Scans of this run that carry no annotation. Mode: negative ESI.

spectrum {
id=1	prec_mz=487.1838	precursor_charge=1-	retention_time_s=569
# mz  rel_int
259.107  999
73.040  744
487.183  573
173.058  130
60.930  103
85.040  73
324.177  48
279.772  45
225.245  43
293.688  42
442.377  38
259.135  38
385.032  37
}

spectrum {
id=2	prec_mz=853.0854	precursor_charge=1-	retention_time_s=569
# mz  rel_int
255.234  999
853.090  917
279.233  764
256.237  619
60.929  447
305.249  423
257.240  337
701.673  280
96.959  203
78.958  181
61.025  145
251.912  141
237.962  141
}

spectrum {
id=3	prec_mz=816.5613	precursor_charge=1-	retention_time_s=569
# mz  rel_int
279.233  999
281.249  402
329.249  285
215.275  247
277.218  155
78.958  117
285.260  94
224.070  72
168.043  51
137.835  36
152.996  31
}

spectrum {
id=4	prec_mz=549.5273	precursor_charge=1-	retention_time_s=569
# mz  rel_int
549.527  999
219.107  32
219.082  30
368.421  15
171.210  14
147.862  12
}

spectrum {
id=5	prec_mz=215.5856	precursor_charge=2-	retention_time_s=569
# mz  rel_int
125.872  999
157.863  275
194.988  181
166.993  106
182.859  102
219.081  89
126.881  79
195.007  57
128.995  54
170.871  44
197.118  42
159.043  40
60.575  29
153.129  29
}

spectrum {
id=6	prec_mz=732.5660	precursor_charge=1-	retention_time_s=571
# mz  rel_int
89.023  999
59.013  947
326.271  456
101.023  355
71.013  350
119.034  260
225.222  257
113.024  160
271.227  126
394.436  118
80.073  98
92.110  94
}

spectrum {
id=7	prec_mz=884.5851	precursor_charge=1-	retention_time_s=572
# mz  rel_int
241.012  999
283.267  966
78.958  868
284.268  694
152.995  556
349.276  489
301.218  306
327.234  272
96.969  246
223.001  199
302.221  196
419.260  188
420.265  133
701.213  118
}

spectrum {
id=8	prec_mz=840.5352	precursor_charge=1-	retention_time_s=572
# mz  rel_int
255.234  999
60.926  239
327.236  220
283.243  103
78.958  102
701.463  100
639.566  83
466.762  74
171.852  72
100.933  71
187.883  71
169.823  70
}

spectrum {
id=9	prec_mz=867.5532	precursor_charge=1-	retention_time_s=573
# mz  rel_int
61.987  999
712.431  117
301.711  111
327.235  75
281.252  51
60.938  51
583.074  40
859.732  35
78.958  34
268.985  32
110.147  29
60.933  28
347.164  28
}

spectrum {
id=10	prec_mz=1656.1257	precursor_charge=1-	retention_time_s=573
# mz  rel_int
255.233  999
327.234  489
790.546  377
301.655  254
283.242  180
675.679  135
702.198  122
396.696  113
480.312  110
130.961  101
523.371  100
117.139  95
136.136  95
116.232  90
}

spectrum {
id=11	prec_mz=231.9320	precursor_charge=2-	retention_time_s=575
# mz  rel_int
175.941  999
99.925  940
187.941  637
115.920  625
143.952  515
116.928  492
186.934  492
100.933  366
142.944  349
129.936  336
144.923  208
84.938  199
113.941  133
147.946  117
}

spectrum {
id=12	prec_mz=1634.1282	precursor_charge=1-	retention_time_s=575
# mz  rel_int
828.564  999
288.294  989
241.217  977
241.013  519
377.208  247
301.705  213
152.996  188
223.001  158
539.258  135
210.263  124
227.180  106
157.565  95
760.286  93
131.132  83
}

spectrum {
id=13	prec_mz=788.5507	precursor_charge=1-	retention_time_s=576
# mz  rel_int
279.233  999
241.218  868
303.234  287
711.799  229
60.938  175
711.940  137
78.958  121
253.215  103
142.943  77
192.218  73
}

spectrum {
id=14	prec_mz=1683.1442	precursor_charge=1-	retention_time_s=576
# mz  rel_int
281.249  999
327.234  603
255.234  565
219.016  223
218.992  200
282.252  191
790.543  169
328.234  132
817.575  129
712.462  116
791.546  112
284.249  109
168.043  100
289.100  94
}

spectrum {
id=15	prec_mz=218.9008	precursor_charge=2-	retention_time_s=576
# mz  rel_int
174.990  999
178.992  704
199.000  673
198.982  515
170.987  420
190.992  351
60.930  305
175.037  231
132.990  214
160.842  141
126.513  106
70.381  99
}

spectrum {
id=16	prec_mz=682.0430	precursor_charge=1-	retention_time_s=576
# mz  rel_int
453.033  999
682.041  470
213.014  395
143.011  188
650.057  118
60.927  102
92.995  69
229.010  49
336.968  44
196.764  41
179.093  41
96.063  39
80.046  38
}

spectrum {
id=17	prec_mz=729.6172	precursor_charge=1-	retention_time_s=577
# mz  rel_int
279.233  999
280.236  895
241.217  866
242.221  440
60.928  344
719.084  233
85.040  202
109.005  190
}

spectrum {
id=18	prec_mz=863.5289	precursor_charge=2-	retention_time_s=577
# mz  rel_int
435.019  999
301.711  665
702.097  628
387.016  376
1229.616  359
749.731  327
139.494  280
143.329  271
160.556  260
142.905  257
}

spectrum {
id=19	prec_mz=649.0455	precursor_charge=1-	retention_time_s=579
# mz  rel_int
649.046  999
435.023  211
215.179  200
629.040  28
580.047  27
213.015  23
367.018  22
347.011  19
387.028  17
71.030  17
327.005  15
425.852  14
434.035  14
326.735  14
}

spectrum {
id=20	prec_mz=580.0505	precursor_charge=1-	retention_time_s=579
# mz  rel_int
580.050  999
367.036  106
561.527  77
517.537  34
562.529  30
491.049  22
559.035  22
560.041  20
540.039  10
189.800  9
133.911  9
178.126  9
257.109  8
136.964  8
}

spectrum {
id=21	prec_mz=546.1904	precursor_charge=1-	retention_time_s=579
# mz  rel_int
160.842  999
546.191  458
125.872  22
60.932  17
60.929  11
}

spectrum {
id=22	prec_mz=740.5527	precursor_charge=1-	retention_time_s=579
# mz  rel_int
288.293  999
241.217  396
215.183  224
277.218  184
740.552  100
152.995  95
255.232  89
280.239  54
78.958  46
279.233  39
215.157  37
278.222  33
60.885  32
281.247  28
}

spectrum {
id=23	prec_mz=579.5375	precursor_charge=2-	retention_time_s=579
# mz  rel_int
579.537  999
561.525  276
215.175  270
367.035  215
517.535  123
215.149  68
559.039  62
60.883  53
491.045  52
366.039  47
560.041  45
301.706  36
414.340  25
361.242  25
}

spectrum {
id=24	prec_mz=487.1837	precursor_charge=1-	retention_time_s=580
# mz  rel_int
259.107  999
73.040  688
487.184  588
173.058  108
60.930  100
85.040  75
99.924  52
57.033  46
466.987  35
308.356  35
68.063  33
}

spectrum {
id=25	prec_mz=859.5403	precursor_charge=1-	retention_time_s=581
# mz  rel_int
241.012  999
277.218  803
78.958  701
301.704  662
60.930  565
283.265  563
702.296  514
152.995  434
859.541  387
115.920  386
406.963  265
359.740  250
147.104  197
}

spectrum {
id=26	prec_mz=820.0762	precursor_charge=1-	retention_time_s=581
# mz  rel_int
820.075  999
218.154  806
249.190  180
808.026  148
115.058  138
}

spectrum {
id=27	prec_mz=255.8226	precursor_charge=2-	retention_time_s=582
# mz  rel_int
219.846  999
201.835  19
217.850  18
255.823  17
}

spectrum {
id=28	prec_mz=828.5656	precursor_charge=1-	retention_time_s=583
# mz  rel_int
241.218  999
288.293  999
241.012  590
828.563  376
78.958  372
152.995  245
301.709  108
96.968  107
377.210  105
539.268  100
60.931  92
223.001  86
}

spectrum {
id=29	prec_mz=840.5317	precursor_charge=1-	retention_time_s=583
# mz  rel_int
78.958  999
255.233  828
327.232  776
60.931  733
570.253  670
241.218  581
152.995  395
471.262  365
563.333  358
364.331  358
701.545  354
203.201  340
523.175  336
179.893  309
}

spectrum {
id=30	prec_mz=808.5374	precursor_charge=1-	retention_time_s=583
# mz  rel_int
288.293  999
241.218  418
740.558  165
152.996  129
78.958  83
701.675  65
60.932  50
60.929  46
701.800  43
144.898  39
316.267  34
}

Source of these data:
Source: Danio rerio
MS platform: Thermo Q Exactive HF-X Orbitrap
Preparation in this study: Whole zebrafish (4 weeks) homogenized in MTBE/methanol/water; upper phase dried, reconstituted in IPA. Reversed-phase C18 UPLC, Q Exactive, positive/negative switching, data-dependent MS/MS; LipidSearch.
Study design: Lipidomics of skeletal muscle from zebrafish lacking Tango2, a gene mutated in human episodic rhabdomyolysis, compared with wild-type siblings. The study asks how Tango2 deficiency alters glycerolipid composition at the basal state.
This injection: material: muscle; time: 4 weeks; genotype: tango2 mutant; method: reversed phase C18, positive/negative switching, lipidomics
Title: Lipidomics of Tango2 Deficient and Wildtype Zebrafish Muscle Tissue
